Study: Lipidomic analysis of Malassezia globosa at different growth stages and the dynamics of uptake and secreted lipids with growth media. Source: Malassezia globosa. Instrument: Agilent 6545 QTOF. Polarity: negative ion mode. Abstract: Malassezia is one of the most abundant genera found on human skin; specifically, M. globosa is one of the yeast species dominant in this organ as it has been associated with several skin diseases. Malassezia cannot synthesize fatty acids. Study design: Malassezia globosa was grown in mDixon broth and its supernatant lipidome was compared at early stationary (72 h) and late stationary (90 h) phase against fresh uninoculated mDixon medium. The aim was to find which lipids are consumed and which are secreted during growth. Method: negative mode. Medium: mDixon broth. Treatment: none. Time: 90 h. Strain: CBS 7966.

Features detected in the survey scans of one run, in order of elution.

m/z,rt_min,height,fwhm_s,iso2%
335.013,17.58,1.2e3,3,-
1029.815,17.59,1.5e3,6,-
529.323,17.60,1.2e3,6,-
1030.819,17.61,1.3e3,5,-
416.326,17.61,1.0e3,9,-
223.029,17.61,1.8e3,6,-
123.902,17.61,9.5e2,3,-
149.007,17.61,9.5e2,2,-
173.009,17.62,1.0e3,9,-
233.030,17.62,8.9e2,7,-
249.022,17.62,1.6e3,4,-
1390.320,17.62,1.1e3,5,87
221.023,17.62,8.7e2,4,-
217.035,17.63,9.7e2,2,-
490.325,17.63,8.9e2,4,-
239.060,17.63,1.8e3,4,-
462.314,17.63,1.2e3,37,-
472.315,17.63,1.1e3,3,-
313.080,17.64,1.7e3,6,-
192.015,17.64,9.5e2,8,-
1389.320,17.64,8.9e2,7,-
176.020,17.65,8.5e2,2,-
149.005,17.67,1.4e3,5,-
118.996,17.67,1.3e3,8,-
461.331,17.68,9.7e2,5,-
218.016,17.68,9.1e2,5,-
102.005,17.68,1.1e3,5,-
155.017,17.69,1.2e3,3,-
501.314,17.69,9.1e2,2,-
262.039,17.70,1.0e3,4,-
219.011,17.70,8.6e2,3,-
458.318,17.70,8.4e2,17,-
162.007,17.70,9.6e2,5,-
217.012,17.70,9.0e2,8,-
1175.778,17.72,1.1e3,40,-
172.009,17.72,8.9e2,4,-
177.001,17.72,9.9e2,4,-
445.319,17.74,1.4e3,10,-
855.711,17.74,8.5e2,7,-
641.553,17.75,1.1e3,6,-
233.030,17.75,9.5e2,7,-
461.332,17.75,9.4e2,3,-
189.022,17.77,1.3e3,5,-
701.587,17.77,9.2e2,4,-
275.018,17.77,9.0e2,5,-
730.621,17.78,1.4e3,12,-
161.004,17.78,1.1e3,7,-
1027.867,17.78,1.0e3,13,-
216.016,17.78,1.1e3,8,-
326.189,17.80,1.0e3,9,-
502.323,17.80,9.0e2,6,-
156.014,17.80,1.7e3,3,-
297.154,17.81,9.2e2,4,-
174.024,17.83,1.4e3,2,-
175.022,17.84,1.5e3,3,-
284.269,17.85,9.3e2,2,-
146.012,17.85,1.9e3,8,-
428.308,17.85,1.1e3,3,-
217.035,17.85,8.8e2,6,-
128.002,17.86,1.2e3,9,-
109.041,17.86,8.7e2,10,-
309.175,17.86,8.4e2,7,-
247.024,17.87,1.1e3,9,-
1303.303,17.87,9.9e2,5,-
248.025,17.87,9.2e2,4,-
474.311,17.88,9.3e2,4,-
265.149,17.89,1.1e3,8,-
1302.303,17.89,9.8e2,6,-
340.204,17.90,1.2e3,6,-
217.016,17.90,9.1e2,3,-
452.296,17.91,1.0e3,7,-
102.005,17.92,1.0e3,3,-
123.902,17.92,8.9e2,17,-
219.012,17.92,8.5e2,4,-
500.311,17.92,8.6e2,7,-
221.024,17.92,8.4e2,9,-
428.308,17.93,9.0e2,3,-
255.234,17.94,8.9e2,3,-
755.625,17.94,8.6e2,3,-
1271.257,17.95,1.1e3,5,92
593.133,17.95,9.5e2,7,-
297.048,17.95,8.8e2,4,-
161.005,17.95,8.5e2,4,-
533.325,17.96,8.8e2,2,-
462.317,17.97,9.7e2,2,-
186.956,17.98,8.5e2,3,-
246.065,17.98,9.1e2,6,-
154.985,17.99,9.6e2,6,-
217.035,17.99,9.0e2,8,-
262.038,17.99,8.6e2,12,-
461.331,18.00,1.2e3,11,-
192.015,18.00,9.6e2,5,-
234.027,18.02,1.3e3,6,-
665.554,18.04,1.0e3,7,-
429.285,18.04,8.8e2,9,-
190.019,18.05,1.6e3,8,-
429.304,18.05,1.4e3,13,-
104.001,18.07,1.2e3,10,-
118.000,18.07,9.0e2,9,-
160.009,18.08,8.9e2,13,-
154.985,18.08,8.5e2,4,-
104.021,18.09,8.9e2,2,-
248.025,18.09,1.2e3,5,-
213.015,18.09,1.0e3,3,-
218.053,18.09,1.0e3,8,-
501.324,18.10,9.9e2,7,-
145.015,18.11,8.8e2,2,-
686.550,18.12,1.5e3,5,-
501.307,18.12,1.1e3,34,-
219.029,18.13,1.5e3,6,-
684.550,18.13,9.2e2,5,-
504.321,18.13,8.8e2,14,-
783.546,18.14,1.2e3,5,-
460.334,18.14,9.0e2,9,-
182.989,18.15,1.2e3,4,-
134.894,18.15,1.0e3,5,-
729.535,18.15,8.9e2,6,-
501.322,18.17,1.1e3,3,-
246.026,18.18,1.1e3,8,-
686.547,18.18,9.7e2,4,-
177.002,18.19,9.7e2,4,-
105.017,18.20,1.3e3,5,-
453.292,18.20,8.8e2,8,-
104.001,18.21,1.1e3,5,-
192.014,18.21,1.0e3,16,-
429.284,18.21,9.6e2,4,-
129.000,18.21,1.3e3,15,-
428.307,18.22,9.7e2,4,-
161.004,18.23,1.3e3,7,-
170.833,18.23,1.2e3,8,-
163.003,18.24,1.2e3,2,-
216.016,18.24,9.5e2,2,-
505.317,18.24,9.0e2,4,-
142.925,18.25,1.3e3,2,-
107.025,18.25,8.7e2,8,-
461.328,18.27,1.1e3,6,-
173.009,18.28,9.0e2,5,-
503.322,18.29,1.2e3,36,-
556.373,18.30,1.0e3,6,-
112.006,18.30,1.5e3,4,-
461.331,18.30,1.0e3,6,-
313.078,18.30,9.6e2,4,-
247.024,18.31,9.0e2,8,-
158.975,18.31,8.4e2,6,-
218.052,18.31,1.1e3,5,-
246.065,18.31,1.0e3,3,-
326.188,18.32,1.4e3,2,-
118.996,18.32,1.3e3,6,-
217.035,18.32,9.2e2,7,-
255.234,18.32,8.6e2,6,-
205.052,18.34,8.4e2,6,-
128.998,18.35,1.0e3,8,-
502.326,18.35,8.8e2,3,-
459.315,18.35,1.7e3,39,-
177.001,18.35,9.9e2,11,-
415.322,18.36,1.5e3,15,-
172.830,18.36,1.3e3,2,-
218.031,18.37,1.2e3,3,-
309.175,18.37,1.0e3,5,-
429.285,18.37,1.0e3,3,-
560.329,18.37,8.5e2,19,-
175.021,18.38,1.3e3,4,-
174.024,18.39,1.1e3,10,-
475.307,18.39,1.2e3,4,-
532.320,18.40,1.6e3,12,-
193.011,18.40,1.0e3,3,-
168.836,18.40,9.2e2,4,-
201.022,18.41,1.7e3,4,-
490.315,18.43,1.4e3,3,-
247.024,18.43,9.2e2,11,-
218.033,18.43,8.7e2,2,-
413.309,18.44,8.4e2,21,-
461.333,18.45,1.3e3,3,-
969.010,18.45,8.5e2,6,-
240.060,18.45,8.4e2,4,-
116.928,18.45,1.6e3,3,-
149.005,18.46,1.8e3,3,-
461.328,18.46,1.3e3,3,-
335.013,18.46,1.4e3,5,-
1463.340,18.46,9.9e2,5,-
221.024,18.46,9.3e2,3,-
129.001,18.48,9.3e2,4,-
529.322,18.48,1.2e3,12,-
666.607,18.48,1.1e3,6,-
142.925,18.48,1.0e3,10,-
132.867,18.49,1.3e3,7,-
134.865,18.50,1.3e3,19,-
513.329,18.50,1.7e3,40,-
154.984,18.51,9.3e2,11,-
217.013,18.51,8.8e2,16,-
105.017,18.52,1.5e3,7,-
219.029,18.53,1.2e3,7,-
461.330,18.53,1.1e3,5,-
458.318,18.53,1.0e3,8,-
205.052,18.54,8.6e2,7,-
218.929,18.54,1.5e3,4,-
557.334,18.54,8.7e2,13,-
265.149,18.55,1.2e3,3,-
443.320,18.55,1.1e3,4,-
558.313,18.55,9.6e2,4,-
148.008,18.55,1.3e3,3,-
202.998,18.55,1.2e3,5,-
246.026,18.55,8.7e2,9,-
176.020,18.56,9.8e2,7,-
490.316,18.56,8.5e2,2,-
233.029,18.56,1.1e3,7,-
139.007,18.57,1.7e3,3,-
474.313,18.57,1.1e3,5,-
284.269,18.58,9.1e2,4,-
175.873,18.58,1.9e3,3,-
429.303,18.58,1.6e3,15,-
206.014,18.58,1.4e3,2,-
235.023,18.59,1.2e3,12,-
247.062,18.59,1.2e3,24,-
189.022,18.59,8.7e2,4,-
102.005,18.59,1.2e3,6,-
249.022,18.59,1.2e3,10,-
502.325,18.59,1.1e3,15,-
145.898,18.59,9.9e2,7,-
160.008,18.59,8.9e2,5,-
462.314,18.60,1.2e3,6,-
429.284,18.60,1.0e3,8,-
201.022,18.60,1.4e3,7,-
460.334,18.61,1.2e3,4,-
182.988,18.61,8.6e2,11,-
558.331,18.62,1.4e3,15,-
175.021,18.63,9.7e2,5,-
201.056,18.63,8.7e2,2,-
134.895,18.64,1.2e3,5,-
173.010,18.64,9.2e2,8,-
490.316,18.64,8.7e2,5,-
191.015,18.65,1.8e3,7,-
132.868,18.65,1.3e3,4,-
219.049,18.65,1.8e3,8,-
557.370,18.65,1.0e3,9,-
284.269,18.65,9.1e2,2,-
339.328,18.65,8.9e2,6,-
174.024,18.66,1.1e3,6,-
176.020,18.66,8.9e2,2,-
500.322,18.66,8.6e2,9,-
248.024,18.68,1.2e3,5,-
148.007,18.68,9.1e2,2,-
505.319,18.68,9.0e2,7,-
147.064,18.68,8.4e2,5,-
102.005,18.69,1.0e3,2,-
543.320,18.69,9.5e2,3,-
161.004,18.69,9.3e2,2,-
109.041,18.69,8.6e2,13,-
501.324,18.69,8.5e2,6,-
128.999,18.69,1.2e3,13,-
490.325,18.69,1.2e3,3,-
205.052,18.70,8.8e2,4,-
163.004,18.70,1.3e3,5,-
501.307,18.70,1.1e3,5,-
461.329,18.70,1.1e3,4,-
472.385,18.71,9.3e2,7,-
155.017,18.71,8.4e2,9,-
189.023,18.72,9.0e2,6,-
446.321,18.73,9.4e2,8,-
725.645,18.74,1.1e3,2,-
116.921,18.74,1.1e3,2,-
172.008,18.74,8.6e2,10,-
858.729,18.75,1.3e3,6,-
501.308,18.75,9.4e2,26,-
416.326,18.75,1.6e3,10,-
883.741,18.76,1.1e3,5,-
232.013,18.77,1.8e3,4,-
713.622,18.77,1.1e3,11,-
312.173,18.77,9.6e2,9,-
340.204,18.77,9.9e2,10,-
204.000,18.78,1.2e3,1,-
202.001,18.78,1.1e3,3,-
457.300,18.78,9.4e2,9,-
1375.322,18.79,8.7e2,5,-
161.004,18.79,1.1e3,3,-
173.007,18.79,8.9e2,10,-
145.049,18.80,1.1e3,6,-
116.026,18.80,8.9e2,4,-
418.325,18.81,1.2e3,3,-
255.234,18.81,1.0e3,2,-
1175.779,18.81,1.1e3,85,-
543.318,18.82,1.1e3,8,-
128.998,18.84,1.3e3,2,-
105.017,18.84,1.2e3,4,-
1345.274,18.86,1.3e3,6,-
462.313,18.87,9.6e2,8,-
1231.280,18.87,9.5e2,5,81
146.012,18.87,1.4e3,8,-
1349.271,18.87,8.7e2,6,-
223.029,18.88,1.6e3,7,-
165.041,18.88,1.6e3,4,-
297.048,18.90,9.3e2,3,-
139.007,18.91,1.8e3,4,-
335.012,18.91,1.1e3,19,-
175.020,18.91,1.1e3,3,-
176.020,18.92,8.9e2,11,-
461.330,18.93,1.4e3,29,-
235.023,18.93,1.2e3,9,-
129.004,18.93,9.1e2,4,-
118.000,18.94,8.5e2,5,-
453.291,18.94,8.7e2,33,-
452.296,18.95,1.2e3,4,-
755.625,18.95,1.2e3,17,-
1013.879,18.95,9.9e2,8,-
312.173,18.95,1.0e3,12,-
490.323,18.95,8.7e2,2,-
529.331,18.97,8.7e2,2,-
219.028,19.00,1.2e3,17,-
529.323,19.00,1.2e3,2,-
168.836,19.00,9.2e2,4,-
201.022,19.01,1.1e3,9,-
458.317,19.01,1.1e3,3,-
246.026,19.04,9.4e2,10,-
557.369,19.04,9.4e2,5,-
857.727,19.04,1.8e3,12,-
462.314,19.06,1.3e3,12,-
190.019,19.06,1.7e3,7,-
206.014,19.07,1.1e3,4,-
472.315,19.07,1.0e3,3,-
248.972,19.07,1.2e3,7,-
326.189,19.09,1.2e3,3,-
249.021,19.09,1.1e3,13,-
501.322,19.10,9.7e2,9,-
339.328,19.10,8.8e2,15,-
428.307,19.11,8.6e2,6,-
415.323,19.12,1.8e3,2,-
177.002,19.12,8.4e2,9,-
680.622,19.13,1.4e3,6,-
155.017,19.13,8.6e2,4,-
207.010,19.13,1.3e3,10,-
607.460,19.13,1.2e3,10,-
217.035,19.14,9.1e2,3,-
235.023,19.16,1.2e3,17,-
681.625,19.16,8.8e2,5,-
430.306,19.16,8.4e2,5,-
340.204,19.16,8.6e2,15,-
248.026,19.17,1.0e3,3,-
491.322,19.17,9.0e2,6,-
163.003,19.17,1.4e3,1,-
186.007,19.17,1.3e3,9,-
1310.125,19.17,1.2e3,7,-
118.000,19.17,8.5e2,5,-
186.956,19.18,8.6e2,10,-
1311.130,19.20,1.0e3,6,-
132.013,19.21,1.5e3,13,-
560.331,19.21,8.8e2,10,-
223.028,19.23,1.7e3,7,-
462.313,19.23,1.2e3,2,-
825.630,19.23,1.1e3,32,-
175.021,19.23,1.1e3,5,-
501.308,19.23,9.9e2,18,-
1537.357,19.24,1.1e3,5,105
219.028,19.25,1.1e3,6,-
559.327,19.25,1.4e3,12,-
472.383,19.25,1.0e3,4,-
443.320,19.26,9.0e2,15,-
232.012,19.27,9.9e2,16,-
247.062,19.28,1.1e3,12,-
118.996,19.28,1.1e3,10,-
248.025,19.30,9.3e2,6,-
462.313,19.31,1.2e3,4,-
128.998,19.32,1.5e3,3,-
216.015,19.32,9.3e2,4,-
457.299,19.32,8.7e2,7,-
218.053,19.32,8.5e2,6,-
148.008,19.33,1.4e3,2,-
162.007,19.33,9.4e2,3,-
136.863,19.33,8.8e2,10,-
297.154,19.34,1.2e3,5,-
413.309,19.35,9.8e2,8,-
173.007,19.35,8.8e2,4,-
532.320,19.36,1.3e3,24,-
381.233,19.37,1.2e3,7,-
125.899,19.37,9.4e2,6,-
129.002,19.37,9.0e2,7,-
149.005,19.38,1.1e3,8,-
175.873,19.38,9.6e2,6,-
175.021,19.38,8.7e2,14,-
461.329,19.38,1.1e3,3,-
416.326,19.40,1.5e3,16,-
149.004,19.41,9.6e2,2,-
247.024,19.41,9.2e2,6,-
248.025,19.42,8.8e2,8,-
142.925,19.42,1.3e3,16,-
558.331,19.43,1.1e3,15,-
173.008,19.43,1.1e3,2,-
206.015,19.43,1.0e3,6,-
156.014,19.45,1.9e3,4,-
149.006,19.45,1.2e3,4,-
248.972,19.46,1.4e3,3,-
104.001,19.46,1.4e3,4,-
429.285,19.46,9.0e2,5,-
157.015,19.47,1.7e3,15,-
982.991,19.47,1.4e3,20,-
429.303,19.47,1.4e3,47,-
217.013,19.48,1.0e3,3,-
146.013,19.49,1.3e3,6,-
811.578,19.49,1.1e3,5,-
557.370,19.49,9.8e2,12,-
475.308,19.49,8.5e2,19,-
